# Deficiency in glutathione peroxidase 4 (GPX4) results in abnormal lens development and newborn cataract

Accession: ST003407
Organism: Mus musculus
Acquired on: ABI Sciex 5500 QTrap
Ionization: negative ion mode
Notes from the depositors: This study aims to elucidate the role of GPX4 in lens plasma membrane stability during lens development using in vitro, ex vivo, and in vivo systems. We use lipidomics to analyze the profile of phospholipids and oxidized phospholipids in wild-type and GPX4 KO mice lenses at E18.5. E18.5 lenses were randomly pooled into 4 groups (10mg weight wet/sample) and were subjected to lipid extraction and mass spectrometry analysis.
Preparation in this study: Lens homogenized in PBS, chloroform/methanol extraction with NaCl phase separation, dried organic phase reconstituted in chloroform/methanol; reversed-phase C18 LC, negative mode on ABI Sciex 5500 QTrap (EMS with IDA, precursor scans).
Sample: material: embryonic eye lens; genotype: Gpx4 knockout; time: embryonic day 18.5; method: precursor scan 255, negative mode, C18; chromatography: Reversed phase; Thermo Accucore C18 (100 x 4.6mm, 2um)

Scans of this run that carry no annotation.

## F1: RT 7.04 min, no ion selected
301.18 = 6
312.85 = 8
325.07 = 100
342.00 = 9
358.90 = 16
398.43 = 15
415.50 = 20
426.71 = 4
442.50 = 3
457.18 = 6
477.00 = 3
500.15 = 15
511.71 = 2
547.20 = 3
552.40 = 8
583.20 = 3
676.00 = 8
778.36 = 10

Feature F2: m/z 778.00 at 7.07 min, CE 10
255.25 = 83
303.20 = 68
307.03 = 31
346.12 = 31
351.04 = 30
366.03 = 27
473.98 = 31
480.20 = 50
504.89 = 30
511.99 = 41
513.98 = 27
554.00 = 57
564.24 = 34
611.95 = 30
657.93 = 28
693.95 = 31
717.91 = 39
718.37 = 74
737.86 = 41
757.84 = 31
777.90 = 100
778.31 = 45

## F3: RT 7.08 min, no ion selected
312.90 = 35
319.50 = 60
325.30 = 60
340.08 = 49
345.91 = 19
388.00 = 19
399.47 = 28
418.43 = 23
452.65 = 49
459.00 = 42
464.11 = 58
480.60 = 28
485.41 = 100
499.38 = 91
540.20 = 37
560.82 = 21
578.20 = 47
598.00 = 28
660.71 = 28
719.00 = 56
791.40 = 28
805.06 = 58

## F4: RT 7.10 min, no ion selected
302.82 = 19
314.88 = 22
321.62 = 38
326.50 = 6
339.57 = 31
347.80 = 50
358.76 = 11
369.71 = 38
401.88 = 66
428.00 = 19
445.54 = 14
499.88 = 20
528.43 = 16
533.25 = 12
561.94 = 19
684.29 = 9
719.48 = 23
734.00 = 12
779.11 = 86
791.00 = 12
805.44 = 100
852.79 = 28

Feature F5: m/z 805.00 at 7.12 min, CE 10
255.25 = 79
281.21 = 100
316.97 = 56
346.15 = 98
458.92 = 71
480.27 = 49
492.90 = 44
501.17 = 51
524.16 = 48
530.83 = 78
532.92 = 44
574.92 = 44
601.02 = 63
620.91 = 52
635.00 = 48
664.81 = 46
684.94 = 54
744.42 = 84
745.40 = 73
764.86 = 67
785.03 = 56
804.84 = 79

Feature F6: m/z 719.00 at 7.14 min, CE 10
340.98 = 50
353.00 = 50
378.93 = 47
388.93 = 35
396.92 = 45
414.92 = 100
454.95 = 60
474.89 = 40
484.94 = 35
488.88 = 63
490.95 = 43
510.94 = 52
514.91 = 62
526.86 = 50
559.06 = 40
574.89 = 42
598.93 = 42
618.87 = 85
658.90 = 68
678.86 = 62
698.89 = 60
718.90 = 100

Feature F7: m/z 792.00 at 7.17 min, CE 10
304.96 = 32
338.99 = 37
375.06 = 35
419.06 = 35
431.92 = 29
494.96 = 39
503.98 = 36
527.92 = 49
568.04 = 49
584.01 = 32
585.90 = 30
591.88 = 29
602.00 = 28
603.90 = 32
607.84 = 47
647.91 = 37
651.91 = 30
681.72 = 28
687.86 = 36
711.86 = 52
771.87 = 48
791.90 = 100

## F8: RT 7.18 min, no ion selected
301.15 = 65
322.60 = 52
338.89 = 42
358.00 = 19
378.00 = 13
382.69 = 32
389.50 = 6
428.00 = 26
563.40 = 19
574.00 = 26
778.00 = 100
806.50 = 65

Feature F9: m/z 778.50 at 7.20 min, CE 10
168.06 = 8
255.27 = 59
301.03 = 7
305.14 = 12
311.03 = 5
434.89 = 9
462.29 = 10
480.27 = 28
490.88 = 6
494.95 = 6
498.71 = 10
524.91 = 5
526.97 = 7
534.88 = 11
562.85 = 8
605.29 = 51
615.00 = 5
679.15 = 6
698.84 = 5
718.41 = 100
718.88 = 8
778.83 = 14

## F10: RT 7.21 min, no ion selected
301.62 = 40
312.00 = 7
319.29 = 5
379.35 = 17
382.00 = 15
407.50 = 10
420.43 = 17
428.68 = 30
445.00 = 35
477.83 = 15
487.40 = 10
499.29 = 5
530.50 = 22
564.00 = 15
646.69 = 23
718.50 = 10
778.80 = 100
805.68 = 42

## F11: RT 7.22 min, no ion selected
313.80 = 7
321.36 = 71
339.40 = 20
342.77 = 16
359.00 = 30
374.00 = 20
384.12 = 21
389.29 = 15
447.00 = 20
449.00 = 7
484.29 = 10
490.88 = 23
499.58 = 15
515.50 = 39
599.00 = 7
717.33 = 11
723.64 = 8
761.71 = 44
778.75 = 100
804.24 = 44
826.60 = 10
989.15 = 8

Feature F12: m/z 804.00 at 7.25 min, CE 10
255.21 = 40
281.24 = 57
352.92 = 14
372.04 = 19
375.01 = 33
419.98 = 18
445.05 = 14
480.27 = 24
506.38 = 31
593.21 = 18
597.93 = 23
623.94 = 25
625.86 = 22
639.85 = 18
643.86 = 14
677.94 = 19
679.82 = 14
683.92 = 28
689.74 = 18
723.83 = 28
744.39 = 100
803.97 = 58
